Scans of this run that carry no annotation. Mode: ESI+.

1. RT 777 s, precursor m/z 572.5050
pk 100.112 5, pk 133.090 5, pk 157.052 6, pk 175.135 5, pk 209.111 6, pk 252.264 8, pk 264.270 27, pk 265.269 5, pk 266.267 15, pk 272.270 38, pk 273.259 5, pk 282.283 100, pk 283.267 9, pk 283.279 11, pk 287.101 5, pk 296.259 6, pk 300.287 25, pk 300.300 18, pk 314.278 23, pk 317.134 6, pk 335.177 7, pk 344.295 6, pk 354.119 5, pk 433.713 10, pk 488.825 5, pk 498.373 6, pk 513.404 10, pk 518.480 9, pk 518.496 5, pk 536.489 10, pk 536.510 12, pk 537.516 11, pk 554.504 51, pk 554.523 48, pk 555.509 14, pk 555.528 16

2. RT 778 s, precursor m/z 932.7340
pk 85.100 2, pk 131.070 2, pk 133.085 2, pk 134.095 2, pk 155.181 3, pk 173.149 3, pk 177.117 2, pk 221.137 3, pk 223.841 2, pk 253.284 2, pk 257.247 2, pk 270.188 3, pk 277.109 2, pk 325.218 2, pk 347.285 5, pk 385.173 3, pk 399.264 4, pk 503.309 2, pk 581.433 4, pk 641.807 2, pk 720.366 2, pk 745.435 2, pk 789.390 2, pk 844.983 2, pk 865.617 5, pk 865.648 4, pk 873.693 3, pk 881.596 2, pk 887.680 3, pk 888.339 3, pk 888.667 2, pk 890.984 3, pk 914.749 2, pk 916.599 3, pk 916.704 2, pk 932.723 100

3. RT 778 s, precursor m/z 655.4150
pk 69.079 14, pk 115.078 14, pk 147.069 4, pk 217.177 5, pk 228.168 4, pk 256.149 4, pk 293.209 7, pk 318.167 4, pk 339.199 4, pk 345.153 5, pk 347.239 5, pk 353.165 6, pk 365.230 4, pk 373.221 4, pk 403.325 4, pk 438.500 5, pk 450.287 4, pk 493.098 4, pk 499.297 5, pk 509.451 10, pk 531.483 7, pk 542.326 5, pk 599.570 5, pk 608.376 8, pk 609.408 5, pk 610.414 4, pk 618.988 4, pk 628.526 4, pk 637.494 4, pk 655.420 100

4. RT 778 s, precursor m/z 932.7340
pk 85.104 2, pk 104.106 3, pk 133.077 2, pk 133.087 2, pk 133.094 4, pk 159.131 3, pk 265.164 3, pk 297.318 3, pk 309.189 3, pk 321.219 2, pk 386.388 3, pk 391.113 3, pk 447.259 2, pk 542.960 2, pk 661.427 6, pk 692.410 10, pk 693.115 3, pk 795.556 2, pk 812.099 4, pk 817.629 7, pk 853.573 2, pk 854.919 2, pk 865.621 5, pk 865.656 3, pk 874.570 3, pk 887.317 5, pk 887.669 2, pk 888.681 2, pk 892.536 2, pk 897.439 3, pk 924.522 3, pk 932.735 100

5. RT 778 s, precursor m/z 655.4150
pk 59.049 3, pk 97.063 3, pk 117.056 12, pk 133.091 5, pk 185.164 3, pk 210.118 4, pk 247.053 3, pk 247.064 3, pk 259.166 3, pk 271.055 6, pk 295.191 3, pk 319.345 7, pk 380.349 5, pk 424.972 3, pk 460.484 3, pk 478.399 6, pk 481.012 6, pk 514.436 3, pk 548.400 3, pk 555.333 3, pk 607.415 4, pk 610.542 3, pk 614.344 5, pk 617.839 4, pk 655.420 100

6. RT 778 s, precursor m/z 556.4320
pk 83.085 9, pk 99.043 11, pk 111.079 12, pk 133.089 11, pk 136.069 10, pk 142.093 12, pk 154.089 100, pk 155.083 11, pk 159.072 10, pk 172.095 37, pk 172.103 27, pk 180.040 12, pk 220.953 16, pk 244.089 9, pk 247.057 44, pk 257.226 9, pk 295.058 11, pk 302.179 9, pk 303.180 10, pk 311.290 19, pk 347.279 9, pk 379.264 12, pk 392.387 10, pk 394.373 10, pk 401.121 9, pk 452.158 17, pk 459.357 12, pk 459.417 13, pk 515.338 11, pk 517.072 11, pk 520.438 15, pk 520.455 21, pk 528.215 13, pk 538.441 53, pk 539.464 12, pk 556.437 95

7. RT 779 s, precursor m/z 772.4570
pk 97.107 6, pk 133.085 5, pk 149.022 20, pk 166.136 6, pk 169.197 6, pk 173.119 8, pk 177.095 6, pk 177.119 7, pk 178.129 6, pk 184.073 15, pk 207.038 10, pk 207.058 11, pk 207.069 40, pk 221.076 6, pk 221.150 9, pk 233.173 6, pk 236.130 8, pk 265.116 20, pk 266.112 11, pk 267.177 9, pk 282.052 6, pk 297.276 100, pk 330.077 10, pk 344.233 9, pk 385.366 10, pk 441.271 5, pk 485.298 5, pk 503.345 19, pk 538.431 5, pk 586.956 6, pk 623.511 6, pk 755.520 8, pk 755.595 5, pk 756.591 8, pk 756.617 8, pk 772.466 52

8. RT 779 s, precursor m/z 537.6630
pk 116.063 11, pk 119.085 6, pk 123.118 6, pk 133.085 6, pk 223.057 8, pk 223.066 16, pk 223.077 6, pk 224.068 15, pk 226.100 6, pk 235.003 6, pk 254.246 6, pk 282.056 12, pk 284.190 6, pk 325.076 6, pk 335.193 6, pk 337.276 6, pk 345.126 5, pk 373.146 5, pk 403.207 8, pk 414.801 5, pk 423.219 9, pk 452.158 15, pk 457.346 10, pk 459.279 5, pk 477.296 7, pk 479.361 6, pk 493.351 8, pk 495.305 8, pk 496.306 100, pk 497.287 6, pk 497.312 7, pk 498.284 7, pk 520.357 6, pk 522.510 8

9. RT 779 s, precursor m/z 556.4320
pk 60.040 13, pk 87.041 10, pk 136.077 24, pk 137.057 30, pk 142.092 10, pk 154.087 65, pk 155.091 10, pk 172.097 35, pk 172.106 13, pk 177.112 17, pk 190.107 26, pk 235.098 12, pk 247.057 100, pk 248.058 13, pk 248.070 13, pk 278.174 13, pk 311.297 45, pk 323.034 12, pk 333.167 12, pk 349.199 13, pk 426.397 11, pk 435.183 23, pk 465.373 10, pk 474.318 12, pk 483.462 27, pk 490.406 12, pk 494.304 10, pk 502.425 10, pk 520.438 21, pk 521.444 10, pk 533.365 11, pk 538.393 11, pk 538.434 10, pk 538.466 49, pk 538.506 11, pk 539.457 13

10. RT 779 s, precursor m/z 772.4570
pk 89.069 5, pk 117.091 5, pk 133.082 5, pk 133.090 22, pk 141.118 5, pk 148.110 10, pk 149.013 7, pk 149.024 13, pk 153.170 5, pk 169.191 9, pk 207.062 13, pk 207.072 15, pk 208.058 5, pk 221.083 5, pk 236.120 7, pk 251.146 5, pk 265.102 16, pk 265.111 42, pk 265.162 6, pk 297.281 100, pk 298.277 7, pk 298.291 35, pk 342.321 7, pk 367.212 5, pk 376.459 7, pk 385.368 10, pk 413.107 6, pk 423.181 5, pk 482.947 6, pk 580.486 5, pk 593.183 5, pk 604.306 7, pk 640.415 6, pk 742.472 5, pk 743.484 6, pk 755.599 62

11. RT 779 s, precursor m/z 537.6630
pk 150.092 17, pk 171.109 16, pk 223.065 100, pk 223.145 20, pk 230.201 26, pk 249.065 17, pk 253.134 44, pk 257.191 17, pk 272.266 16, pk 281.052 92, pk 301.713 34, pk 327.295 20, pk 346.110 17, pk 355.290 22, pk 389.892 22, pk 413.816 16, pk 415.025 23, pk 420.014 16, pk 420.361 20, pk 456.305 16, pk 456.358 22, pk 458.463 16, pk 496.301 86, pk 498.309 16, pk 503.102 18

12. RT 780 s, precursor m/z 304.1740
pk 91.060 28, pk 115.016 33, pk 193.011 28, pk 193.055 41, pk 201.046 39, pk 203.031 30, pk 204.869 34, pk 221.129 28, pk 246.220 28, pk 257.128 28, pk 260.156 100

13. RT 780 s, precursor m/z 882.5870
pk 225.068 6, pk 233.179 3, pk 247.005 5, pk 281.046 4, pk 367.207 5, pk 369.270 5, pk 423.226 4, pk 444.262 3, pk 496.337 4, pk 516.241 3, pk 538.346 4, pk 576.235 3, pk 581.798 4, pk 717.183 3, pk 811.423 3, pk 839.471 3, pk 882.595 100

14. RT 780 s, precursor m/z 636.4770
pk 174.034 39, pk 195.120 29, pk 195.129 42, pk 198.116 31, pk 203.126 34, pk 239.149 29, pk 275.214 42, pk 315.985 35, pk 342.272 39, pk 369.277 34, pk 374.711 40, pk 379.257 31, pk 382.067 31, pk 446.997 39, pk 464.297 29, pk 467.324 32, pk 479.423 31, pk 506.330 32, pk 546.378 100, pk 549.844 31, pk 551.279 64, pk 575.417 31, pk 592.421 29, pk 602.351 31, pk 609.356 37, pk 609.374 78, pk 623.506 37, pk 624.243 31

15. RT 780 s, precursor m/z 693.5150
pk 95.089 43, pk 157.123 55, pk 169.121 50, pk 203.127 52, pk 241.076 43, pk 244.174 43, pk 297.275 57, pk 314.225 43, pk 374.167 43, pk 447.287 50, pk 538.432 60, pk 552.509 76, pk 588.637 95, pk 609.934 48, pk 620.424 100, pk 631.444 52, pk 646.924 43, pk 665.352 48, pk 666.481 43, pk 677.504 60

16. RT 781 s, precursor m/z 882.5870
pk 135.081 5, pk 369.379 37, pk 371.180 7, pk 387.244 5, pk 483.257 7, pk 506.911 5, pk 567.427 7, pk 581.463 5, pk 617.372 8, pk 797.332 6, pk 823.415 7, pk 839.877 9, pk 842.206 9, pk 857.494 5, pk 859.821 6, pk 867.505 5, pk 875.554 6, pk 882.591 100

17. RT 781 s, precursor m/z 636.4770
pk 163.112 27, pk 193.116 22, pk 216.025 28, pk 243.200 22, pk 261.153 21, pk 267.120 20, pk 270.095 20, pk 297.286 20, pk 319.155 20, pk 395.289 43, pk 412.286 22, pk 427.202 22, pk 435.161 20, pk 495.398 60, pk 524.245 20, pk 554.996 100, pk 563.373 35, pk 584.392 27, pk 589.423 20, pk 593.481 26, pk 594.383 24, pk 618.280 20

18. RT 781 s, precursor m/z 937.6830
pk 158.092 69, pk 515.244 39, pk 572.304 100, pk 580.454 49, pk 598.859 37, pk 614.356 39, pk 627.188 37, pk 633.561 43, pk 657.437 43, pk 666.976 39, pk 717.999 73, pk 779.431 49, pk 800.492 37, pk 809.476 39, pk 824.347 53, pk 836.932 45, pk 837.327 39, pk 857.562 49, pk 858.540 51, pk 877.549 39, pk 890.430 37, pk 891.416 47, pk 891.583 45, pk 895.468 37

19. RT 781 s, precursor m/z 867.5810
pk 59.061 54, pk 197.115 46, pk 251.174 39, pk 255.233 43, pk 267.066 100, pk 270.224 57, pk 369.267 46, pk 397.214 57, pk 433.888 41, pk 440.124 89, pk 464.157 50, pk 560.413 72, pk 576.406 78, pk 593.385 41, pk 599.224 43, pk 599.460 43, pk 640.456 52, pk 651.385 41, pk 684.516 48, pk 699.973 89, pk 715.420 43, pk 732.968 72, pk 788.801 46, pk 790.477 70, pk 801.334 43, pk 808.430 39, pk 812.139 61, pk 821.514 39, pk 822.120 50, pk 823.386 70, pk 824.045 39, pk 834.569 43

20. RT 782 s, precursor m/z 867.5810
pk 183.110 30, pk 330.198 37, pk 373.276 32, pk 374.261 40, pk 387.271 100, pk 485.308 30, pk 611.453 60, pk 618.881 30, pk 620.412 30, pk 628.317 35, pk 651.435 62, pk 655.441 40, pk 724.768 33, pk 733.538 30, pk 736.593 30, pk 744.188 35, pk 769.592 33, pk 769.986 35, pk 783.166 40, pk 797.446 30, pk 822.260 33, pk 825.036 53, pk 831.547 35

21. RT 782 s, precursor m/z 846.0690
pk 122.103 4, pk 175.124 4, pk 523.154 4, pk 529.888 8, pk 546.323 4, pk 566.908 5, pk 594.397 6, pk 603.411 7, pk 608.980 14, pk 624.410 4, pk 643.917 4, pk 646.462 4, pk 647.414 5, pk 651.897 4, pk 699.481 4, pk 704.031 4, pk 708.410 4, pk 721.182 4, pk 730.705 4, pk 761.938 4, pk 767.435 4, pk 806.689 15, pk 839.436 4, pk 846.063 100

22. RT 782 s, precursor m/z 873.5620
pk 219.157 2, pk 233.172 3, pk 277.215 3, pk 324.114 2, pk 328.199 3, pk 385.244 4, pk 403.349 3, pk 533.213 2, pk 555.314 3, pk 638.601 3, pk 674.142 3, pk 674.494 2, pk 792.958 3, pk 829.212 2, pk 839.541 2, pk 839.580 2, pk 851.549 4, pk 855.779 2, pk 873.567 100

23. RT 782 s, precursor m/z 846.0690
pk 115.112 3, pk 189.114 4, pk 207.161 5, pk 243.158 7, pk 289.197 5, pk 313.299 3, pk 488.196 3, pk 516.942 4, pk 578.301 3, pk 578.393 4, pk 580.443 4, pk 591.444 3, pk 597.241 3, pk 602.431 3, pk 662.490 3, pk 667.982 4, pk 673.436 3, pk 761.473 3, pk 808.215 5, pk 846.065 100

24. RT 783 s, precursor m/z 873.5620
pk 103.079 3, pk 143.068 3, pk 214.137 3, pk 273.095 3, pk 284.147 3, pk 297.259 4, pk 298.675 7, pk 336.229 3, pk 438.393 3, pk 473.233 3, pk 481.226 3, pk 503.199 3, pk 503.322 3, pk 511.145 3, pk 559.328 3, pk 582.493 3, pk 598.423 3, pk 609.371 3, pk 679.460 5, pk 759.002 3, pk 768.424 4, pk 788.572 5, pk 813.515 4, pk 824.581 6, pk 832.953 3, pk 856.846 3, pk 864.519 3, pk 873.561 100

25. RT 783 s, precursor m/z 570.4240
pk 86.096 25, pk 87.045 37, pk 117.091 24, pk 133.082 25, pk 175.111 26, pk 223.087 26, pk 234.208 32, pk 251.221 26, pk 273.272 24, pk 283.178 42, pk 289.072 32, pk 289.129 29, pk 313.129 32, pk 336.178 26, pk 372.225 30, pk 428.665 28, pk 442.713 26, pk 444.347 29, pk 487.369 45, pk 511.399 32, pk 512.954 24, pk 513.360 34, pk 525.329 24, pk 525.479 100, pk 529.315 38, pk 533.395 91, pk 533.421 29, pk 553.407 28

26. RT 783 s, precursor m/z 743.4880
pk 135.038 35, pk 145.119 35, pk 175.147 55, pk 178.088 75, pk 194.990 39, pk 195.003 100, pk 227.241 51, pk 244.161 39, pk 272.267 39, pk 274.077 49, pk 361.020 65, pk 392.320 49, pk 469.352 37, pk 529.420 35, pk 549.594 39, pk 586.506 43, pk 599.482 37, pk 614.766 37, pk 662.399 35, pk 703.534 47, pk 709.535 43, pk 713.512 41, pk 716.457 37, pk 726.567 39

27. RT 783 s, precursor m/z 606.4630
pk 95.084 51, pk 124.082 80, pk 189.980 69, pk 197.081 56, pk 223.184 51, pk 269.130 51, pk 277.226 90, pk 291.117 62, pk 309.075 51, pk 310.076 100, pk 312.297 69, pk 315.116 49, pk 338.293 51, pk 340.206 51, pk 359.207 51, pk 374.168 51, pk 379.232 51, pk 445.271 46, pk 447.271 46, pk 485.374 46, pk 537.323 46, pk 549.146 46, pk 561.402 46, pk 565.385 54, pk 579.968 87, pk 580.836 62, pk 588.462 49

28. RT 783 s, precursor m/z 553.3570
pk 117.095 60, pk 127.100 32, pk 133.087 60, pk 133.095 100, pk 168.059 42, pk 173.129 33, pk 199.007 95, pk 199.153 37, pk 227.239 37, pk 229.066 37, pk 231.158 49, pk 237.152 33, pk 249.185 35, pk 282.277 46, pk 292.173 42, pk 297.115 35, pk 313.319 67, pk 439.198 42, pk 462.341 42, pk 466.246 33, pk 466.291 32, pk 467.078 35, pk 486.963 35, pk 503.322 35, pk 508.304 51, pk 517.299 37, pk 517.623 63, pk 523.353 37

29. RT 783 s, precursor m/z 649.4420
pk 116.090 100, pk 142.932 26, pk 193.075 25, pk 233.174 25, pk 266.245 31, pk 320.262 45, pk 327.210 23, pk 342.010 29, pk 359.225 29, pk 359.841 29, pk 361.347 35, pk 363.098 23, pk 377.286 38, pk 379.345 27, pk 393.216 23, pk 402.822 30, pk 414.163 23, pk 432.259 34, pk 488.284 29, pk 508.381 27, pk 513.315 23, pk 548.297 31, pk 549.282 29, pk 560.268 26, pk 575.280 36, pk 589.337 23, pk 593.384 35, pk 606.430 26, pk 607.886 25, pk 638.251 27

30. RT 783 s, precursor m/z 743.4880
pk 149.126 37, pk 162.128 65, pk 170.205 55, pk 195.000 41, pk 195.009 97, pk 208.919 39, pk 229.151 47, pk 233.177 47, pk 305.179 65, pk 319.153 45, pk 350.155 100, pk 366.111 55, pk 419.098 71, pk 421.217 47, pk 445.061 51, pk 474.823 59, pk 491.915 55, pk 502.413 51, pk 505.335 37, pk 544.316 41, pk 549.492 41, pk 568.538 59, pk 587.019 37, pk 624.832 69, pk 644.973 45, pk 647.489 86, pk 662.510 65, pk 680.505 49, pk 699.469 65, pk 700.982 39, pk 725.557 41

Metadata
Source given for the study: cover crops
Preparation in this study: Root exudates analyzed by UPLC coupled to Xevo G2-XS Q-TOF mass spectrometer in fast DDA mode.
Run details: material: root exudate
Study: CoverCrop RootExudates LCMS/MS DDA
MassIVE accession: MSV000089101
